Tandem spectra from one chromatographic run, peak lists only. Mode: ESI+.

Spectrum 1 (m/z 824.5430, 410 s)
# ProductMz;rel. int. %
255.2318;3
256.2366;2
595.3314;2
820.5920;2
821.5940;1
824.5435;100

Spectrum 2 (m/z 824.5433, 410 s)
# ProductMz;rel. int. %
255.2323;2
256.2361;2
595.3322;2
820.5902;2
824.5441;100

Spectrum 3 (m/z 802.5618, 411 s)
# ProductMz;rel. int. %
89.0591;6
133.0858;9
177.1122;4
255.2325;100
256.2350;17
802.5649;8

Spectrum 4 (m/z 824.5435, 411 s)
# ProductMz;rel. int. %
255.2310;3
256.2343;2
595.3322;2
820.5887;2
824.5439;100

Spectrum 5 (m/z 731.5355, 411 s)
# ProductMz;rel. int. %
89.0597;5
133.0859;6
255.2321;100
256.2361;18
713.5050;8
731.5349;20

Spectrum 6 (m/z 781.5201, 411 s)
# ProductMz;rel. int. %
779.5137;100
781.5206;11

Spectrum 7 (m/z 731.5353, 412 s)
# ProductMz;rel. int. %
89.0594;5
133.0862;6
255.2324;100
256.2359;18
713.5054;12
714.5094;5
731.5354;34

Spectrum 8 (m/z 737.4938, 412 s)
# ProductMz;rel. int. %
735.4875;100
737.4936;10

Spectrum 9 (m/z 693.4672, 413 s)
# ProductMz;rel. int. %
691.4611;100
693.4670;10

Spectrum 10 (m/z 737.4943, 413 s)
# ProductMz;rel. int. %
735.4872;100
737.4930;10

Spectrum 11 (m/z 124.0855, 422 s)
# ProductMz;rel. int. %
84.0432;3
124.0877;100

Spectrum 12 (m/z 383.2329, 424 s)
# ProductMz;rel. int. %
79.0525;49
95.0168;72
101.0646;62
127.1147;100
191.1964;47
242.0742;45
279.2348;49
365.3307;70
366.3136;49
381.1547;64

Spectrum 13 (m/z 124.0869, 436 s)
# ProductMz;rel. int. %
105.9376;3
124.0872;100

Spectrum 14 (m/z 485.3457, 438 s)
# ProductMz;rel. int. %
133.0817;5
135.1166;7
219.1232;5
229.0328;5
342.7717;6
463.2377;5
482.3187;5
482.8033;6
483.3317;10
485.3433;100

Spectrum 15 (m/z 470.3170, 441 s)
# ProductMz;rel. int. %
95.0865;6
133.0922;11
166.0864;5
177.1133;5
239.2421;10
283.2639;100
284.2138;6
284.2679;25
467.5426;10
470.3201;22

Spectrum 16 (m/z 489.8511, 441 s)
# ProductMz;rel. int. %
89.0599;10
95.0843;5
133.0870;9
221.1366;4
239.2347;7
255.2320;8
283.2624;100
284.2642;9
488.2968;17

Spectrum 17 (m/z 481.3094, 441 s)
# ProductMz;rel. int. %
89.0589;11
133.0854;12
177.1118;7
221.1397;4
239.2346;3
283.2635;61
284.2673;12
481.3082;100

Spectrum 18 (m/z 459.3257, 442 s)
# ProductMz;rel. int. %
89.0595;19
133.0856;27
177.1122;12
283.2632;100
284.2666;18

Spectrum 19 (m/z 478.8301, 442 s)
# ProductMz;rel. int. %
89.0599;12
133.0852;15
177.1122;8
239.2349;6
283.2644;100
284.2654;16

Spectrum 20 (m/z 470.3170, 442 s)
# ProductMz;rel. int. %
89.0599;10
95.0868;5
133.0853;7
239.2391;10
283.2635;100
284.2679;18
470.3237;11

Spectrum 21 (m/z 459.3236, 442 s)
# ProductMz;rel. int. %
89.0599;27
133.0868;22
177.1134;9
221.1385;5
239.2354;4
283.2635;100
284.2662;18
309.1940;4

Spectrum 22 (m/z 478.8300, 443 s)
# ProductMz;rel. int. %
89.0597;18
109.1009;5
133.0856;10
239.2404;6
255.2316;9
283.2639;100
284.2660;14
285.2701;4
470.3141;6

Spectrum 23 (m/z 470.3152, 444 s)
# ProductMz;rel. int. %
85.0988;7
89.0585;9
133.0853;10
150.1343;5
199.1757;4
239.2367;6
283.2638;100
284.2661;24
322.3063;5
437.7686;4

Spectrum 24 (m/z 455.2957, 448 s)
# ProductMz;rel. int. %
87.0421;9
111.0724;8
153.1279;7
154.9996;7
164.1534;9
171.1337;11
179.9476;9
185.0267;12
335.1991;9
455.2977;100

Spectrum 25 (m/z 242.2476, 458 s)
# ProductMz;rel. int. %
200.0081;4
202.0733;3
203.8762;3
242.2506;100

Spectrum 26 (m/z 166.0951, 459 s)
# ProductMz;rel. int. %
124.0638;10
124.0865;62
125.0721;5
166.0970;100

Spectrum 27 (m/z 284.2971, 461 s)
# ProductMz;rel. int. %
83.0857;3
134.0867;5
259.8880;4
281.2730;7
284.2950;100

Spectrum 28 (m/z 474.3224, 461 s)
# ProductMz;rel. int. %
89.0584;11
133.0851;16
177.1137;13
255.2316;16
283.2565;12
309.2751;37
367.2868;11
471.3304;13
472.3251;15
474.3210;100

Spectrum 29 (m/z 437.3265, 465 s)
# ProductMz;rel. int. %
98.9843;67
116.9938;5
134.0598;6
199.1712;6
223.1212;5
227.2017;4
267.1737;4
285.2621;4
377.2632;4
437.3219;100

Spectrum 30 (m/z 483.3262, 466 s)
# ProductMz;rel. int. %
125.0284;5
129.0570;6
141.0896;6
166.1335;6
423.9587;5
447.3317;6
480.5596;17
481.3503;100
481.5508;7
483.3306;26

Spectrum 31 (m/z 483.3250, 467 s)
# ProductMz;rel. int. %
177.1677;5
221.1388;5
311.2980;5
352.1975;5
427.2304;5
480.5386;7
481.1798;7
481.2629;8
481.3521;100
483.3318;16

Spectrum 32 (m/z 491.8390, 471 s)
# ProductMz;rel. int. %
133.0836;23
171.1378;40
199.1678;39
239.1399;15
283.2677;16
297.2801;100
298.2834;19
311.2954;94
431.3630;22
477.3867;26

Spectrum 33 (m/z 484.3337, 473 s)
# ProductMz;rel. int. %
89.0601;10
133.0827;7
144.0767;7
177.1093;11
267.2637;9
311.2315;8
311.2962;100
312.2997;25
481.2535;7
481.3503;17

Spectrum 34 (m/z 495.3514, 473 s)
# ProductMz;rel. int. %
89.0597;24
133.0849;28
177.1130;16
221.1382;7
311.2945;100
312.2990;27

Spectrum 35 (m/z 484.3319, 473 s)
# ProductMz;rel. int. %
81.0717;5
107.9696;6
109.1015;6
133.0875;10
188.1047;5
210.1152;5
267.2692;10
311.2961;100
312.2978;27
313.3073;6

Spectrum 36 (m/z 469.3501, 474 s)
# ProductMz;rel. int. %
89.0584;18
95.0866;8
133.0861;35
153.1659;7
175.0999;7
311.2935;95
312.2995;14
466.5369;49
467.5320;21
469.3514;100

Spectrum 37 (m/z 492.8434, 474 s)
# ProductMz;rel. int. %
89.0599;16
133.0858;24
177.1123;12
311.2956;100
312.2982;20

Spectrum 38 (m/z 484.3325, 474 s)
# ProductMz;rel. int. %
89.0596;10
95.0866;5
97.0997;6
267.2689;6
311.2946;100
312.2994;23
313.3059;6

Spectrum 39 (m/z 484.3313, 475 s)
# ProductMz;rel. int. %
89.0581;7
95.0857;6
133.0873;5
267.2691;7
311.2950;100
312.2978;30

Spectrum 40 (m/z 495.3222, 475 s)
# ProductMz;rel. int. %
89.0598;10
124.0797;3
133.0851;13
175.0936;2
177.1139;2
221.1400;3
311.2942;43
312.2969;15
492.8247;3
495.3209;100

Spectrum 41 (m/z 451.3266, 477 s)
# ProductMz;rel. int. %
89.0597;33
98.9794;7
117.0934;5
133.0847;21
177.1112;9
194.8952;7
265.1740;5
267.2691;5
311.2964;100
312.2982;20

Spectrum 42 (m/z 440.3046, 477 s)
# ProductMz;rel. int. %
85.0994;15
111.1182;18
131.0701;18
140.9270;16
172.0662;15
225.9364;28
267.2748;17
311.2920;100
312.3045;19
438.5194;36

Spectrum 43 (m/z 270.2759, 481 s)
# ProductMz;rel. int. %
151.1509;7
217.9819;10
253.1256;10
268.2583;5
270.2798;100

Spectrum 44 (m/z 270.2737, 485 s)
# ProductMz;rel. int. %
205.0227;100

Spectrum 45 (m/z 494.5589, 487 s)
# ProductMz;rel. int. %
90.0645;4
98.9847;5
103.0388;5
103.0741;6
171.1379;8
284.2611;5
311.2971;11
313.3037;6
492.5464;9
494.5659;100

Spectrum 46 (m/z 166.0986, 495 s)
# ProductMz;rel. int. %
124.0870;47
150.0551;4
163.9782;9
166.0983;100

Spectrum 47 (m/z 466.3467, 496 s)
# ProductMz;rel. int. %
89.0579;100
124.0817;52
133.0875;71
134.0885;45
155.1015;55
157.1211;53
177.1108;94
221.1225;56
221.1435;52
287.1335;56

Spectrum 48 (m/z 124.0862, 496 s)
# ProductMz;rel. int. %
83.0592;2
124.0866;100

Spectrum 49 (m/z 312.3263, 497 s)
# ProductMz;rel. int. %
153.0574;2
191.0846;2
193.1279;3
202.8636;2
270.3248;2
271.3221;1
295.1523;1
304.8808;1
310.3225;1
312.3279;100

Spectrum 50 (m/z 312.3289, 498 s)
# ProductMz;rel. int. %
182.2249;7
195.1333;3
205.7827;7
268.2821;3
270.3154;4
272.8844;4
310.3169;8
312.3290;100

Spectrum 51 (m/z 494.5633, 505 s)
# ProductMz;rel. int. %
80.0131;6
83.0888;6
98.9838;11
109.0993;4
188.1054;5
319.2086;4
383.2301;4
433.3296;6
492.5546;7
494.5698;100

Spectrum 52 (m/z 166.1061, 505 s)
# ProductMz;rel. int. %
84.0424;4
124.0860;100
125.0719;8
142.9685;5
148.0908;6
150.0598;6

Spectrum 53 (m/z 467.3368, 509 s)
# ProductMz;rel. int. %
83.0844;8
126.0162;12
146.9589;17
155.0662;15
233.1283;10
243.2888;10
464.2999;10
465.1348;10
465.3565;15
467.3373;100

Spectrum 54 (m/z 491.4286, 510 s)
# ProductMz;rel. int. %
85.0989;26
89.0589;72
133.0734;20
227.2041;20
239.1449;59
242.2952;20
311.3000;23
312.2999;23
488.3347;24
491.4254;100

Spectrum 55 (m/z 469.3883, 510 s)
# ProductMz;rel. int. %
211.2106;8
258.2959;9
367.7070;8
466.4729;9
466.5382;49
467.2809;11
467.3331;34
467.5401;91
467.8303;12
469.3851;100

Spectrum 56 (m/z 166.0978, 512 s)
# ProductMz;rel. int. %
84.0460;11
124.0855;100
125.0721;16
137.0646;10
150.0663;9
166.0992;96

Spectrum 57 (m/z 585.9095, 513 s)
# ProductMz;rel. int. %
89.0604;6
117.0923;5
133.0858;9
199.1706;6
227.2004;100
228.2018;13
255.2340;7
271.2242;4
583.4224;7
585.9032;15

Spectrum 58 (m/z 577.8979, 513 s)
# ProductMz;rel. int. %
117.0916;7
227.2016;100
228.2031;4
279.1949;5
309.1090;4
311.2936;10
345.2092;5
387.1987;5
575.3770;10

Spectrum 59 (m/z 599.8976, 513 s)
# ProductMz;rel. int. %
115.1086;7
117.0908;8
173.1517;12
199.1706;6
227.2006;100
228.2032;19
255.2306;6
301.2114;6
468.3875;6
597.4280;9

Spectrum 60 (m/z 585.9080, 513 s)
# ProductMz;rel. int. %
86.0602;7
117.0918;12
126.0662;5
227.2018;100
228.2022;16
233.1716;5
311.2908;6
525.8371;6
577.4054;5
585.9126;12

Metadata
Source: Homo sapiens
MS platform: maXis impact HD
Study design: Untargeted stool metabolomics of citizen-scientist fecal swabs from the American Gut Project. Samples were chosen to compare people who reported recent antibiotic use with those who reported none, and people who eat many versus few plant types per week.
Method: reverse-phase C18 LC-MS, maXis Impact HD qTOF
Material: stool (fecal swab)
Extract: 90% ethanol-water
Dataset: American Gut Phase 1 - Metabolomics
Repository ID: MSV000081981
